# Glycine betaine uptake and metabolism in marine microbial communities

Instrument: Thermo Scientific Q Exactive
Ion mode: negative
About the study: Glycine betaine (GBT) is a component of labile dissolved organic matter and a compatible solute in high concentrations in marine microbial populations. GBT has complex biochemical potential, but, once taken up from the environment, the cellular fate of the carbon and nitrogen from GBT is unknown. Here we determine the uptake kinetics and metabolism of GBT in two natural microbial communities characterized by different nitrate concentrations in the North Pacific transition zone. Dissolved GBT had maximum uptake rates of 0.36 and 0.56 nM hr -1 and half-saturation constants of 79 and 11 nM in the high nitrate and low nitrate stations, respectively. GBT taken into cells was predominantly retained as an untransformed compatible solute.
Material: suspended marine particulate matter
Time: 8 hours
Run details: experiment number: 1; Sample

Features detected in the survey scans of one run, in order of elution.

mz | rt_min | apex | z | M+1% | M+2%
185.081 | 2.71 | 5.8e5 | - | - | -
178.026 | 2.71 | 5.7e5 | - | - | -
159.102 | 2.71 | 5.6e5 | - | - | -
131.035 | 2.71 | 4.2e5 | - | - | -
143.070 | 2.71 | 3.9e5 | - | - | -
261.136 | 2.71 | 2.9e5 | - | - | -
226.158 | 2.71 | 2.5e5 | - | - | -
187.097 | 2.71 | 1.7e5 | - | - | -
156.996 | 2.71 | 1.4e5 | - | - | -
357.062 | 2.72 | 6.1e5 | - | - | -
243.160 | 2.72 | 2.0e5 | - | - | -
87.008 | 2.72 | 9.5e4 | - | - | -
288.157 | 2.73 | 2.8e5 | - | - | -
227.988 | 2.73 | 2.0e5 | - | - | -
90.970 | 2.75 | 2.3e5 | - | - | -
92.049 | 2.75 | 1.6e5 | - | - | -
80.916 | 2.75 | 1.1e5 | - | - | -
74.993 | 2.76 | 2.8e5 | - | - | -
154.998 | 2.76 | 1.0e5 | - | - | -
122.966 | 2.81 | 1.3e5 | - | - | -
61.027 | 2.82 | 3.2e5 | - | - | -
100.039 | 2.82 | 1.5e5 | - | - | -
180.957 | 2.82 | 1.5e5 | - | - | -
61.002 | 2.86 | 6.4e5 | - | - | -
60.870 | 2.87 | 6.8e5 | - | - | -
61.017 | 2.87 | 4.3e5 | - | - | -
138.910 | 2.87 | 1.1e5 | - | - | -
118.917 | 2.89 | 1.7e5 | - | - | -
129.055 | 2.89 | 1.4e5 | - | - | -
92.049 | 2.90 | 1.6e5 | - | - | -
123.901 | 2.92 | 1.1e5 | - | - | -
171.067 | 2.94 | 3.9e5 | - | - | -
189.077 | 2.94 | 1.4e5 | - | - | -
88.003 | 2.94 | 9.0e4 | - | - | -
115.039 | 2.97 | 1.5e5 | - | - | -
96.969 | 2.97 | 8.5e4 | - | - | -
76.969 | 3.00 | 1.2e5 | - | - | -
117.018 | 3.00 | 1.2e5 | - | - | -
95.024 | 3.01 | 2.0e5 | - | - | -
114.019 | 3.01 | 1.9e5 | - | - | -
